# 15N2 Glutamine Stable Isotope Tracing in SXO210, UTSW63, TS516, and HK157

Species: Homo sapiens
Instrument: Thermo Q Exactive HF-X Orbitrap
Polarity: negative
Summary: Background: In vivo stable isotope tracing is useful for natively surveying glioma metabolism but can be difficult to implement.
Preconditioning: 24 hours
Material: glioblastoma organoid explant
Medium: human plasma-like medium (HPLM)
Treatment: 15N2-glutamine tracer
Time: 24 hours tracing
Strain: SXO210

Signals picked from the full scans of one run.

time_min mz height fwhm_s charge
9.48 139.004 5.2e4 22 -
9.48 362.906 4.9e4 31 -
9.48 88.006 3.9e4 12 -
9.50 165.014 6.7e5 6 -
9.50 165.007 3.7e5 12 -
9.50 165.025 3.1e5 10 -
9.50 165.002 2.6e5 9 -
9.50 237.124 7.5e4 30 -
9.50 207.051 6.3e4 86 -
9.50 155.038 5.0e4 14 -
9.50 213.149 4.5e4 7 -
9.52 324.983 5.9e4 39 -
9.52 139.938 5.8e4 21 -
9.52 141.030 5.8e4 29 -
9.52 180.088 5.2e4 63 -
9.52 107.044 4.7e4 21 -
9.52 548.016 4.2e4 10 -
9.52 166.993 3.9e4 12 -
9.54 121.005 3.1e5 7 -
9.54 121.026 1.5e5 7 -
9.54 178.972 1.3e5 76 -
9.54 275.935 4.2e4 41 -
9.56 145.014 2.8e5 10 -
9.56 259.920 9.3e4 44 -
9.56 233.154 6.9e4 7 -
9.56 300.490 5.2e4 94 -
9.56 258.975 4.7e4 19 -
9.56 199.097 4.6e4 17 -
9.58 289.033 1.7e5 9 -
9.58 298.931 5.1e4 35 -
9.60 241.012 1.5e5 8 -
9.60 99.009 1.3e5 15 -
9.60 204.913 5.5e4 28 -
9.62 119.059 1.5e5 34 -
9.62 174.947 1.0e5 56 -
9.62 124.004 7.3e4 35 -
9.62 146.046 6.3e4 34 -
9.62 156.066 4.7e4 14 -
9.64 85.004 3.0e5 134 -
9.64 302.948 6.1e4 22 -
9.64 96.977 6.1e4 6 -
9.64 302.890 5.7e4 74 -
9.64 164.998 5.5e4 24 -
9.64 194.946 5.2e4 15 -
9.64 252.924 3.7e4 14 -
9.66 328.984 5.4e4 74 -
9.66 440.883 5.0e4 27 -
9.66 164.463 4.4e4 14 -
9.66 130.957 4.1e4 101 -
9.66 311.974 4.1e4 10 -
9.68 77.040 2.6e5 22 -
9.68 280.957 6.3e4 20 -
9.68 158.127 6.2e4 8 -
9.68 138.987 4.9e4 61 -
9.68 263.012 4.5e4 63 -
9.68 396.865 4.5e4 6 -
9.70 132.982 1.7e5 58 -
9.70 119.037 1.6e5 6 -
9.70 262.955 1.5e5 66 -
9.70 135.971 9.1e4 48 -
9.70 233.978 7.2e4 56 -
9.70 234.976 6.3e4 42 -
9.70 314.928 6.2e4 12 -
9.70 288.909 5.9e4 26 -
9.70 425.080 5.4e4 10 -
9.70 272.097 5.2e4 13 -
9.70 282.207 4.7e4 19 -
9.70 139.007 4.7e4 38 -
9.70 145.087 4.6e4 41 -
9.70 141.055 4.4e4 21 -
9.72 165.007 3.0e5 15 -
9.72 165.035 1.8e5 16 -
9.72 99.020 9.3e4 44 -
9.72 247.022 7.9e4 22 -
9.72 140.012 7.6e4 9 -
9.72 235.953 6.3e4 54 -
9.72 96.977 5.9e4 9 -
9.72 538.860 5.8e4 21 -
9.72 132.946 4.5e4 33 -
9.72 97.029 4.3e4 5 -
9.72 133.043 4.2e4 8 -
9.72 242.966 4.2e4 15 -
9.72 109.942 4.1e4 13 -
9.73 220.887 9.7e4 28 -
9.73 87.020 5.6e4 42 -
9.73 339.928 4.4e4 24 -
9.73 129.031 4.3e4 12 -
9.73 154.087 4.1e4 19 -
9.75 115.003 3.3e5 10 -
9.75 165.056 7.6e4 9 -
9.75 271.105 6.2e4 73 -
9.75 96.987 4.6e4 8 -
9.75 236.988 4.2e4 6 -
9.75 151.051 4.1e4 8 -
9.75 238.108 4.1e4 20 -
9.75 87.010 3.9e4 22 -
9.77 210.008 3.2e5 10 -
9.77 114.936 1.4e5 37 -
9.77 165.040 1.2e5 21 -
9.77 113.061 5.8e4 57 -
9.77 286.953 5.0e4 34 -
9.77 116.043 4.2e4 8 -
9.77 82.030 3.8e4 17 -
9.79 99.009 1.1e5 23 -
9.79 186.113 5.4e4 22 -
9.79 80.917 4.4e4 17 -
9.81 87.045 4.6e5 7 -
9.81 112.015 3.9e4 15 -
9.83 195.030 6.3e4 14 -
9.83 155.037 6.1e4 9 -
9.85 194.988 4.0e4 17 -
9.85 341.025 3.8e4 12 -
9.87 191.056 6.8e4 33 -
9.87 166.027 6.0e4 7 -
9.87 158.127 5.0e4 68 -
9.87 111.045 3.8e4 8 -
9.89 565.048 1.5e5 10 -
9.89 94.995 1.2e5 92 -
9.89 237.091 5.3e4 34 -
9.91 156.912 6.1e4 38 -
9.91 356.992 5.4e4 16 -
9.91 194.946 4.1e4 45 -
9.91 129.030 4.0e4 15 -
9.93 165.033 1.6e5 22 -
9.93 96.977 5.6e4 13 -
9.93 128.037 4.9e4 42 -
9.93 132.868 4.2e4 12 -
9.95 165.036 2.1e5 10 -
9.95 165.004 1.7e5 10 -
9.95 182.997 5.8e4 16 -
9.95 213.149 3.8e4 56 -
9.95 116.959 3.8e4 37 -
9.97 165.030 2.0e5 12 -
9.97 100.004 1.1e5 77 -
9.97 416.962 1.0e5 77 -
9.97 101.080 4.1e4 65 -
9.99 121.005 3.1e5 27 -
9.99 152.986 1.2e5 8 -
9.99 140.986 8.3e4 21 -
9.99 318.921 5.2e4 59 -
9.99 456.857 4.7e4 13 -
9.99 101.042 4.4e4 49 -
10.01 121.039 7.8e4 10 -
10.01 164.035 5.3e4 62 -
10.01 255.238 3.9e4 28 -
10.03 165.028 1.7e5 17 -
10.03 157.062 5.8e4 64 -
10.03 156.994 5.5e4 7 -
10.03 299.026 5.5e4 15 -
10.03 112.015 5.0e4 20 -
10.06 107.025 8.0e4 8 -
10.06 136.051 7.7e4 9 -
10.06 124.051 6.8e4 12 -
10.06 154.966 6.2e4 62 -
10.06 97.029 4.1e4 24 -
10.08 223.020 1.3e5 79 -
10.08 262.976 5.1e4 47 -
10.08 311.975 4.6e4 34 -
10.10 121.039 8.2e4 24 -
10.10 164.462 6.8e4 29 -
10.10 165.579 6.0e4 28 -
10.10 141.030 4.0e4 29 -
10.10 199.097 4.0e4 22 -
10.12 99.006 7.1e5 213 -
10.12 77.040 1.7e5 15 -
10.12 241.217 7.2e4 47 -
10.12 213.186 5.5e4 56 -
10.14 127.001 6.9e4 27 -
10.14 360.990 5.6e4 51 -
10.14 139.938 5.6e4 8 -
10.14 96.977 5.6e4 24 -
10.14 127.003 4.3e4 45 -
10.14 129.038 4.0e4 47 -
10.16 241.980 1.4e5 13 -
10.16 246.981 1.2e5 119 -
10.16 370.868 1.1e5 19 -
10.16 131.071 6.5e4 16 -
10.16 106.043 5.5e4 10 -
10.16 115.015 5.0e4 44 -
10.16 362.906 4.4e4 48 -
10.16 242.966 4.3e4 23 -
10.18 75.009 4.9e5 136 -
10.18 286.916 6.9e4 12 -
10.18 170.997 6.7e4 50 -
10.18 322.986 6.0e4 6 -
10.18 184.938 5.1e4 55 -
10.18 440.883 4.9e4 12 -
10.18 282.957 4.8e4 66 -
10.18 158.082 3.7e4 17 -
10.20 132.982 1.4e5 79 -
10.20 124.004 6.8e4 21 -
10.20 163.051 5.1e4 42 -
10.20 338.066 4.4e4 8 -
10.20 154.087 3.8e4 21 -
10.22 165.006 1.5e5 9 -
10.22 220.944 1.5e5 45 -
10.22 138.028 6.1e4 24 -
10.22 286.953 6.1e4 23 -
10.22 204.913 5.2e4 29 -
10.22 339.928 4.8e4 15 -
10.24 165.031 1.9e5 35 -
10.24 72.993 1.9e5 61 -
10.24 611.144 1.5e5 14 -
10.24 165.004 1.1e5 28 -
10.24 305.068 1.0e5 9 -
10.24 157.994 8.3e4 23 -
10.24 156.994 5.7e4 40 -
10.24 224.165 4.5e4 27 -
10.24 305.023 3.9e4 14 -
10.26 99.009 1.4e5 19 -
10.26 82.030 7.1e4 35 -
10.26 221.066 4.8e4 42 -
10.26 258.975 4.2e4 12 -
10.26 237.124 4.2e4 86 -
10.26 202.975 4.0e4 17 -
10.28 139.015 4.6e4 44 -
10.28 127.076 4.4e4 27 -
10.28 108.021 4.1e4 17 -
10.30 388.892 4.3e4 50 -
10.30 260.918 4.1e4 10 -
10.32 114.936 1.0e5 8 -
10.32 185.082 8.5e4 110 -
10.32 150.002 5.8e4 24 -
10.32 288.909 5.1e4 38 -
10.32 275.935 4.1e4 22 -
10.34 164.462 4.8e4 44 -
10.34 237.091 3.8e4 8 -
10.36 116.972 2.8e5 5 -
10.36 98.967 2.7e5 5 -
10.36 142.996 1.5e5 12 -
10.36 286.912 1.5e5 16 -
10.36 188.981 1.1e5 10 -
10.36 146.046 7.3e4 15 -
10.36 165.098 5.2e4 28 -
10.36 133.052 4.6e4 17 -
10.38 121.039 9.2e4 17 -
10.39 155.046 4.2e4 45 -
10.39 260.975 3.8e4 10 -
10.41 121.054 2.7e5 33 -
10.41 77.040 1.9e5 12 -
10.41 165.000 6.7e4 19 -
10.41 155.037 5.5e4 27 -
10.41 299.026 4.9e4 35 -
10.41 140.046 4.1e4 10 -
10.41 440.883 4.0e4 13 -
10.43 165.025 3.2e5 6 1
10.43 114.936 1.2e5 7 -
10.43 119.040 5.1e4 10 -
10.43 94.982 4.0e4 22 -
10.45 164.981 7.2e5 13 -
10.45 168.989 5.9e4 101 -
10.45 147.029 4.8e4 6 -
10.47 164.978 3.3e5 9 -
10.47 165.010 1.7e5 7 -
10.47 225.242 1.4e5 19 -
10.47 145.052 7.2e4 13 -
10.47 90.010 4.3e4 29 -
10.49 87.010 4.5e4 35 -
10.49 139.040 4.3e4 12 -
10.53 125.035 7.6e4 13 -
10.53 203.056 4.7e4 10 -
10.55 158.009 1.3e5 14 -
10.55 93.009 7.3e4 15 -
10.55 130.041 6.1e4 22 -
10.57 123.009 1.0e5 16 -
10.57 147.030 6.3e4 17 -
10.57 179.035 5.2e4 33 -
10.57 303.083 4.8e4 9 -
10.59 88.988 5.3e5 12 -
10.59 168.981 2.1e5 9 -
10.59 114.936 1.2e5 15 -
10.59 124.004 8.1e4 26 -
10.59 210.972 7.0e4 13 -
10.59 110.036 6.0e4 64 -
10.59 287.953 5.2e4 19 -
10.59 138.028 5.0e4 54 -
10.59 101.042 3.8e4 57 -
10.61 165.057 6.8e5 9 -
10.61 115.015 6.5e4 28 -
10.61 141.019 5.3e4 7 -
10.63 288.949 1.8e5 12 -
10.63 210.008 9.5e4 9 -
10.63 121.039 9.2e4 12 -
10.63 298.922 6.0e4 16 -
10.63 194.937 4.8e4 10 -
10.63 165.579 4.6e4 40 -
10.65 200.986 4.1e5 8 -
10.65 118.942 2.1e5 8 -
10.65 291.083 2.0e5 5 -
10.65 270.925 1.9e5 6 -
10.65 174.937 1.3e5 7 -
10.65 252.915 1.3e5 5 -
10.65 232.883 8.1e4 6 -
10.65 194.927 7.4e4 5 -
10.65 218.944 6.2e4 6 -
10.65 323.037 5.9e4 9 -
10.65 166.018 5.6e4 12 -
10.65 348.902 5.5e4 6 -
10.65 366.927 5.1e4 10 -
10.67 98.956 2.9e5 6 -
10.67 272.883 2.5e5 15 -
10.67 200.945 2.0e5 9 -
10.67 216.909 1.9e5 6 -
10.67 225.243 1.3e5 19 -
10.67 261.072 9.9e4 9 -
10.67 79.957 8.4e4 9 -
10.67 276.847 7.4e4 7 -
10.67 109.942 4.7e4 19 -
10.69 138.970 4.9e5 9 -
10.69 289.067 1.4e5 9 -
10.69 216.919 1.0e5 12 -
10.69 282.948 6.4e4 15 -
10.69 350.860 5.9e4 12 -
10.69 260.873 5.5e4 6 -
10.69 162.020 5.3e4 12 -
10.69 134.916 5.0e4 10 -
10.69 396.865 4.7e4 24 -
10.69 238.891 3.8e4 7 -
10.71 178.963 8.1e4 12 -
10.71 92.025 6.7e4 21 -
10.71 89.026 5.7e4 23 -
10.71 120.057 5.1e4 21 -
10.71 105.046 4.3e4 16 -
10.72 292.891 2.3e5 13 -
10.72 370.868 1.9e5 6 -
10.72 310.902 1.6e5 12 -
10.72 347.003 1.1e5 8 -
10.72 139.015 4.9e4 17 -
10.72 288.909 4.1e4 8 -
10.72 354.994 3.9e4 22 -
10.74 119.011 1.1e5 16 -
10.74 164.035 4.9e4 16 -
10.74 121.020 4.6e4 16 -
10.74 174.040 4.1e4 17 -
10.74 87.047 4.0e4 53 -
10.76 325.184 4.8e5 5 -
10.76 265.148 4.5e5 5 1
10.76 137.940 2.9e5 43 -
10.76 77.040 1.8e5 28 -
10.76 121.032 1.7e5 24 -
10.76 339.200 1.7e5 9 -
10.76 174.955 1.7e5 57 -
10.76 297.153 1.2e5 5 -
10.76 87.020 5.0e4 30 -
10.78 121.032 1.4e5 13 -
10.78 254.961 7.5e4 12 -
10.78 247.022 5.5e4 40 -
10.80 328.984 3.8e4 42 -
10.82 165.015 6.0e5 29 1
10.82 155.004 1.7e5 36 -
10.82 155.038 5.6e4 38 -
10.82 235.953 5.4e4 15 -
10.84 139.007 6.0e4 34 -
10.84 154.960 4.1e4 62 -
10.86 119.037 9.3e4 20 -
10.86 139.040 4.1e4 14 -
10.86 139.938 3.9e4 50 -
10.88 83.025 7.1e5 7 -
10.88 265.148 6.9e5 5 -
10.88 311.168 6.0e5 5 -
10.88 325.184 5.6e5 5 1
10.88 297.153 2.2e5 8 -
10.88 98.967 1.8e5 6 -
10.88 339.200 1.8e5 5 -
10.88 92.011 1.7e5 6 -
10.88 91.030 1.4e5 28 -
10.88 84.009 1.3e5 6 -
10.88 165.006 1.2e5 13 -
10.88 107.025 1.1e5 5 -
10.88 136.051 1.1e5 8 -
10.88 134.036 1.1e5 7 -
10.88 282.207 1.1e5 7 -
10.88 225.241 9.7e4 7 -
10.88 146.046 9.5e4 5 -
10.88 297.243 8.2e4 6 -
10.88 118.969 7.3e4 5 -
10.88 150.067 6.2e4 11 -
10.88 122.036 5.8e4 13 -
10.88 139.051 5.8e4 7 -
10.88 299.259 3.9e4 12 -
10.90 121.054 2.5e5 23 -
10.90 132.057 1.2e5 30 -
10.92 99.009 1.2e5 36 -
10.92 105.046 5.4e4 25 -
10.94 147.030 5.4e4 12 -
10.96 121.039 6.9e4 19 -
10.96 263.012 3.8e4 58 -
10.98 121.026 1.2e5 18 -
10.98 99.009 1.0e5 6 -
10.98 282.957 4.3e4 42 -
11.00 407.902 4.6e4 28 -
11.00 156.994 4.1e4 15 -
11.04 144.066 4.2e4 28 -
11.04 366.986 4.0e4 7 -
11.06 114.936 1.1e5 25 -
11.06 145.052 5.9e4 15 -
11.08 416.962 1.1e5 25 -
11.08 147.030 4.8e4 8 -
11.08 159.102 4.1e4 40 -
11.09 186.113 3.8e4 11 -
